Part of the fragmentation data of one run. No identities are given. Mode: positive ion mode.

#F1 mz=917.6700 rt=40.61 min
470.3289 | 999
471.2997 | 542
469.3624 | 509
286.9598 | 268
899.5193 | 84
882.3453 | 51
900.7330 | 44
629.6565 | 42
612.5591 | 42
872.7926 | 39
833.3293 | 34
891.2738 | 30
635.5504 | 30
858.5792 | 24
756.4413 | 24
732.6428 | 23

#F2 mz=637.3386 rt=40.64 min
431.2031 | 999
375.1109 | 406
367.2189 | 123
353.1894 | 71
581.2635 | 67
337.1823 | 49
432.1584 | 46
311.1135 | 44
385.2003 | 44
417.1535 | 38
281.0919 | 29

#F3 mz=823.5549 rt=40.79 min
184.0725 | 999
222.0128 | 829
305.9792 | 682
341.3029 | 182
120.9656 | 171
185.0763 | 166
624.4983 | 104
602.5184 | 102
640.4953 | 70
223.0172 | 67
385.2725 | 65
503.0731 | 54
714.9916 | 53
104.1064 | 53
804.1356 | 51
726.6588 | 49
124.0371 | 48
762.9886 | 47
129.0551 | 47
758.1381 | 47
461.9777 | 46
643.0157 | 45
106.0050 | 44
625.4788 | 44
458.3535 | 43
604.5590 | 42
227.8346 | 41

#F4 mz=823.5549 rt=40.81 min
805.5974 | 999
764.6088 | 561
385.3870 | 474
221.8960 | 464
305.9682 | 405
638.4900 | 371
806.5181 | 295
765.6405 | 275
722.6006 | 239
184.0762 | 209
787.6647 | 187
628.5400 | 156
804.8538 | 121
341.3553 | 120
601.5946 | 117
651.7780 | 113
681.1313 | 112
763.5808 | 108
779.5040 | 108
736.5912 | 101
705.6115 | 100
598.5573 | 97
311.3089 | 96
630.1890 | 95
761.0115 | 91
629.1786 | 91
700.5294 | 91
577.5212 | 87
569.4518 | 86
741.8051 | 85
496.3659 | 83
602.6580 | 81
605.5822 | 81
793.6102 | 79
437.2881 | 78
778.5114 | 77

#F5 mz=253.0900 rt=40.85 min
235.1799 | 999
211.0376 | 985
195.0063 | 624
193.0465 | 217
217.2541 | 188
207.1913 | 107
169.0861 | 103
197.1281 | 100
111.1334 | 71
151.0900 | 70
175.1241 | 57
225.2355 | 44
125.0701 | 42
153.1676 | 35
179.0607 | 30
221.0266 | 29
177.0850 | 28
236.0492 | 27
165.0503 | 26
123.1619 | 25
209.1308 | 25
195.9727 | 23
137.1184 | 22
212.0055 | 21

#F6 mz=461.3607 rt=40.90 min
289.0245 | 999
141.0733 | 878
307.1086 | 841
321.1538 | 795
303.0668 | 787
155.0493 | 465
99.0611 | 434
83.0888 | 132
148.9698 | 102
167.0005 | 60
97.0767 | 33
303.7178 | 26
443.4195 | 22
290.0319 | 21

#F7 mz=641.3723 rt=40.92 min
194.9978 | 999
517.5571 | 362
623.5978 | 296
456.3966 | 103
583.4205 | 93
469.2930 | 91
353.4120 | 75
595.5361 | 73
624.4415 | 61
451.2225 | 58
596.4850 | 55
577.8157 | 52
455.5254 | 49
495.5564 | 48
578.5751 | 48
607.6194 | 47
581.5325 | 47
582.4578 | 43
409.3516 | 41
610.3052 | 41
377.2697 | 40
606.5106 | 39
622.6585 | 38
351.3132 | 38
483.4651 | 37
281.1299 | 33
479.9844 | 32
355.3684 | 31
506.5867 | 30
383.2667 | 28
550.5817 | 27
560.7603 | 26
567.5724 | 26
155.2001 | 24
632.3816 | 24
497.7648 | 24

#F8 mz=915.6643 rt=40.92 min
286.9892 | 999
469.3259 | 285
576.6846 | 61
492.4726 | 60
333.8355 | 57
342.1415 | 55
608.3578 | 54
587.3072 | 54
218.2416 | 52
729.8394 | 52
850.2221 | 51
309.0932 | 50
596.3101 | 47
531.3902 | 47
90.0565 | 44
143.0952 | 44

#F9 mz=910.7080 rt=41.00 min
850.5658 | 999
650.6079 | 874
283.0108 | 505
823.5728 | 488
851.6323 | 418
892.8197 | 396
725.5601 | 294
891.9703 | 230
824.5580 | 193
649.7098 | 172
770.5948 | 167
628.5664 | 166
893.6853 | 165
829.4730 | 132
648.4470 | 118
822.3071 | 100
604.7129 | 99
605.8539 | 95
651.7332 | 93
627.4520 | 92
432.1761 | 89
791.7098 | 89
261.1614 | 88
722.5525 | 87
399.2833 | 87
647.4413 | 86
868.3976 | 81
707.7421 | 80
825.6219 | 79
853.7122 | 77
789.7400 | 76
852.7289 | 75
704.6628 | 73
580.2151 | 73
387.1942 | 69
645.3179 | 69

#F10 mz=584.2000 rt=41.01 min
237.0783 | 999
239.0747 | 567
238.0787 | 314
311.0969 | 64
313.0950 | 50
312.0981 | 27

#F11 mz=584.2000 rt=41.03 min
535.1166 | 999
237.0302 | 161
239.0131 | 128
238.0059 | 75
373.1187 | 46
535.7709 | 40
313.1136 | 20

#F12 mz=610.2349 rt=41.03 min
355.0686 | 999
285.0085 | 293
221.0835 | 270
299.0608 | 189
149.0443 | 165
184.0726 | 137
281.0504 | 135
239.0938 | 107
400.9834 | 96
415.0352 | 77
418.9930 | 74
104.1068 | 39
344.9752 | 39
167.0550 | 34
549.3306 | 33
225.0417 | 31
266.9978 | 30
425.3240 | 26
185.0760 | 24

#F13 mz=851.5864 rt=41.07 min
607.5181 | 999
324.1777 | 263
806.4504 | 244
566.2571 | 241
385.2222 | 178
496.3723 | 50
833.6594 | 39
311.2606 | 34
793.6726 | 33
764.5400 | 28
666.5107 | 27
819.6077 | 23

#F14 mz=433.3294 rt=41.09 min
275.0368 | 999
289.0445 | 965
141.0694 | 583
127.0363 | 533
85.0818 | 284
320.9470 | 284
307.2307 | 273
322.8944 | 265
293.1415 | 256
148.9430 | 186
415.2896 | 138
99.0970 | 119
416.2866 | 84
210.8476 | 65
318.9739 | 50
370.2288 | 32
388.3446 | 26
344.9897 | 26
166.9554 | 25
323.9332 | 25
208.8032 | 22
313.2655 | 20
375.2161 | 20

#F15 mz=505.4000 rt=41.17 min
460.5196 | 999
487.4807 | 694
459.7912 | 439
488.4144 | 326
469.4790 | 154
489.1467 | 151
235.2561 | 133
445.3416 | 132
461.3806 | 120
153.1118 | 116
447.2707 | 112
463.4041 | 107
283.0210 | 105
486.4555 | 102
417.3997 | 96
442.2619 | 94
405.3870 | 91
221.2065 | 79
231.2620 | 79
369.9920 | 78
431.4444 | 77
394.1424 | 73
415.0542 | 73
345.3009 | 72
385.1135 | 71
378.2683 | 68
281.0106 | 65
284.3179 | 63
318.2925 | 61
462.5239 | 59
260.1195 | 51
303.2858 | 50
157.0617 | 50
446.5443 | 49
177.2140 | 47
410.2093 | 46

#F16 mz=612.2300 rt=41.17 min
500.2406 | 999
499.2368 | 416
357.0663 | 289
444.1783 | 199
355.0692 | 198
221.0831 | 135
556.3004 | 123
443.1747 | 117
285.0081 | 117
356.0712 | 108
149.0440 | 104
299.0610 | 75
287.0056 | 74
97.1008 | 68
281.0501 | 66
301.0556 | 59
402.9815 | 46
239.0938 | 45
417.0324 | 45
223.0794 | 39
286.0074 | 39
222.0836 | 39
241.0907 | 35
283.0473 | 35
250.7987 | 26
113.0307 | 23
270.9355 | 23
158.8830 | 22
404.7927 | 20

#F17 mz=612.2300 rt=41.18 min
556.3281 | 999
555.3868 | 467
357.0536 | 372
355.0730 | 219
356.0769 | 154
500.3235 | 110
535.1574 | 92
499.3507 | 57
595.3481 | 41
579.1891 | 35
549.5786 | 34
281.0687 | 32
554.7083 | 31
307.2946 | 31
557.3717 | 28
269.1826 | 28
594.5922 | 25
221.1208 | 24

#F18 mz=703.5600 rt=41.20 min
184.0086 | 999
185.0122 | 336
685.6414 | 180
186.0154 | 132
644.5210 | 27

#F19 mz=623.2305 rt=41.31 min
567.2523 | 999
313.2034 | 631
605.5115 | 589
578.4497 | 394
577.4786 | 327
565.2566 | 315
563.3370 | 314
604.5828 | 262
511.2296 | 185
434.2020 | 173
367.3133 | 160
541.4118 | 160
510.3103 | 134
559.6054 | 134
560.4861 | 129
606.5719 | 128
311.1954 | 123
370.9565 | 115
239.0938 | 108
504.1709 | 107
433.1755 | 106
429.2079 | 104
454.1473 | 101
477.3924 | 94
369.1042 | 91
213.0652 | 90
566.1078 | 89
435.5017 | 88
171.0442 | 85
549.5850 | 85
377.1076 | 83
524.9448 | 79
591.2181 | 79
588.5239 | 79
383.2093 | 78
218.0570 | 75

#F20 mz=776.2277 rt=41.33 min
183.9890 | 999
741.1417 | 880
717.4762 | 818
591.5759 | 552
503.2349 | 473
758.5336 | 438
445.0588 | 260
757.5787 | 213
280.9785 | 211
371.1867 | 199
716.5123 | 197
429.0116 | 188
593.4821 | 173
390.3860 | 146
759.5563 | 139
731.7256 | 135
519.1350 | 127
652.5913 | 116
604.4641 | 113
732.6105 | 90
678.5846 | 81
355.0652 | 75
185.1108 | 72
733.6210 | 68
491.2614 | 68
560.6024 | 67
603.5480 | 63
718.6608 | 61
450.4011 | 61
715.6747 | 59
463.3109 | 55
677.6766 | 54
340.8232 | 53
496.5240 | 49
389.1183 | 47
739.5293 | 45

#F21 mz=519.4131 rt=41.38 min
501.5421 | 999
474.4619 | 741
503.1908 | 459
500.7249 | 423
281.1004 | 263
461.4984 | 259
393.2705 | 246
445.2513 | 240
456.4340 | 209
502.3499 | 198
255.1890 | 159
415.0873 | 151
313.1504 | 143
473.5800 | 122
405.3922 | 122
391.3475 | 120
383.2541 | 116
207.1792 | 108
446.1449 | 100
317.2681 | 94
421.2951 | 86
371.1722 | 83
398.2289 | 77
163.0807 | 71
375.3679 | 69
253.1885 | 66
422.3772 | 66
392.1901 | 66
380.3694 | 64
128.0756 | 60
223.1835 | 58
363.2266 | 58
269.9030 | 56
307.2157 | 54
264.2367 | 54
438.3006 | 53

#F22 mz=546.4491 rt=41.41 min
447.2937 | 999
529.4064 | 490
528.3712 | 214
483.3669 | 90
546.4457 | 89
501.2690 | 52
361.3034 | 32
486.3548 | 28
289.2396 | 27
485.2509 | 27
489.0980 | 26
441.2652 | 24
398.4599 | 22
510.5813 | 22

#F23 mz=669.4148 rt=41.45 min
613.2733 | 999
624.4867 | 478
611.3803 | 348
571.5067 | 312
484.3896 | 239
564.2625 | 219
651.5813 | 219
609.2939 | 157
432.1339 | 121
606.6313 | 114
563.5580 | 111
623.1880 | 90
588.5473 | 85
650.6752 | 85
549.5320 | 80
595.4924 | 61
369.2199 | 58
593.3471 | 57
661.3666 | 54
550.6189 | 50
431.3977 | 47
594.6715 | 47
448.2646 | 46
544.6271 | 45
509.2700 | 44
625.5213 | 44
557.2723 | 42
614.3356 | 41
365.2461 | 39
416.2185 | 39
503.5328 | 39
570.5370 | 38
332.0316 | 38
567.4243 | 37
587.5483 | 37
311.2289 | 36

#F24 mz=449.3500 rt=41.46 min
290.1770 | 999
291.1586 | 934
141.0789 | 598
142.0701 | 484
289.1365 | 407
309.1555 | 301
308.1451 | 215
431.3655 | 181
99.0582 | 160
143.0539 | 138
148.9503 | 109
86.1060 | 90
150.0261 | 84
100.1248 | 83
307.2498 | 76
404.2556 | 49
433.1552 | 40
150.9500 | 39
430.2348 | 37
389.2666 | 33
386.3075 | 31
432.4023 | 23

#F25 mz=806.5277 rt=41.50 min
607.4968 | 999
788.5125 | 388
621.4916 | 304
183.9619 | 201
705.4980 | 195
194.9262 | 148
533.4426 | 140
589.5850 | 133
719.5321 | 128
687.4539 | 121
625.5605 | 97
701.6199 | 82
665.4823 | 66
724.5703 | 59
661.5725 | 58
747.6255 | 53
324.2691 | 38
445.3939 | 38
603.6627 | 36
515.4580 | 35
694.5300 | 31
743.5857 | 28
341.1148 | 27
789.4255 | 27
700.5619 | 26
196.0208 | 24
281.1012 | 23
184.9517 | 22
504.6111 | 21
608.3754 | 21
551.4315 | 20

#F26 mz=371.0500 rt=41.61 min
328.9839 | 999
259.1616 | 541
355.0584 | 539
194.9911 | 287
353.1483 | 265
128.9835 | 170
147.0188 | 134
241.1932 | 132
310.8575 | 123
294.9608 | 109
329.8760 | 55
269.0241 | 49
352.3209 | 46
203.0413 | 41
354.1790 | 36
111.0325 | 29
287.0048 | 27
253.0484 | 27
326.1355 | 25
325.1698 | 25
255.1402 | 23
356.0440 | 23

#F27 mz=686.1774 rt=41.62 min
355.0681 | 999
359.0267 | 527
361.0249 | 453
341.0165 | 334
285.0090 | 320
225.0419 | 300
149.0443 | 273
343.0146 | 246
357.0661 | 243
299.0607 | 237
223.0629 | 229
221.0836 | 222
360.0272 | 211
281.0499 | 196
356.0690 | 176
429.0856 | 161
342.0166 | 150
431.0844 | 139
239.0936 | 120
184.0728 | 111
167.0541 | 91
587.4534 | 70
287.0064 | 69
227.0351 | 57
528.8591 | 55
418.9884 | 53
653.0115 | 51
459.1807 | 48
545.9068 | 47
621.3046 | 46
421.2776 | 44
270.8932 | 43
306.8942 | 42
442.1092 | 40

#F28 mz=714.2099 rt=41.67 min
577.5345 | 999
393.2195 | 604
375.2308 | 564
578.5892 | 442
265.1944 | 405
449.3011 | 306
210.9992 | 295
154.9626 | 286
401.2715 | 275
303.2305 | 250
371.1230 | 203
669.3984 | 201
394.1931 | 192
376.2637 | 172
355.0912 | 171
247.1518 | 158
475.2912 | 150
419.2578 | 149
321.2822 | 144
457.3434 | 136
266.1891 | 103
285.2411 | 89
239.2085 | 85
295.1998 | 82
696.5414 | 71
431.2881 | 70
297.3353 | 66
304.3408 | 58
695.5713 | 56
195.0648 | 53
450.3004 | 50
403.2597 | 49
476.3724 | 48
654.5010 | 47
477.3075 | 46
615.5594 | 44

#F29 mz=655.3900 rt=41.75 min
637.4967 | 999
194.9717 | 962
638.5097 | 355
599.4407 | 347
610.6290 | 299
592.6216 | 234
581.6233 | 223
597.4438 | 213
596.3499 | 179
425.1297 | 178
557.5646 | 173
543.1621 | 165
568.1165 | 159
353.2321 | 154
371.2697 | 153
470.5121 | 148
395.3697 | 127
369.3487 | 126
619.5961 | 119
345.3224 | 119
579.4252 | 118
347.2282 | 110
341.2391 | 110
525.7676 | 109
486.5721 | 107
451.3136 | 100
185.1234 | 99
558.5746 | 95
293.2654 | 94
323.1765 | 93
215.0343 | 90
609.5175 | 83
165.1656 | 83
600.4615 | 77
423.3652 | 75
520.8259 | 71

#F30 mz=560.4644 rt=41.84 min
461.4106 | 999
542.4705 | 191
543.4496 | 166
462.4123 | 67
525.3345 | 61
500.4478 | 55
497.3420 | 51
515.4140 | 48
551.4897 | 41
524.3911 | 39
486.4889 | 37
425.2344 | 35
502.3517 | 35
447.4832 | 35
465.4547 | 32
123.0970 | 30
155.0836 | 26
479.1216 | 25
482.3805 | 24
366.3879 | 23
279.3321 | 23
409.4917 | 23
311.3378 | 23
377.4500 | 22
244.1531 | 22
387.3133 | 22
469.1206 | 21

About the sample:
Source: Mus musculus
Instrument: LTQ Orbitrap Velos
Study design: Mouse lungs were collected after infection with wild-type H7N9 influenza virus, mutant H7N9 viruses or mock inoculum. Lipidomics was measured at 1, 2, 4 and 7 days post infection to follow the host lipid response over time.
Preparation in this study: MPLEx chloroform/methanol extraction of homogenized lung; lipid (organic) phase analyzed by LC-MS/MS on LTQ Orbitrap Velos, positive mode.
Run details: time: 2 days; method: lipidomics LC-MS/MS positive mode, LTQ Orbitrap Velos; material: lung
Project: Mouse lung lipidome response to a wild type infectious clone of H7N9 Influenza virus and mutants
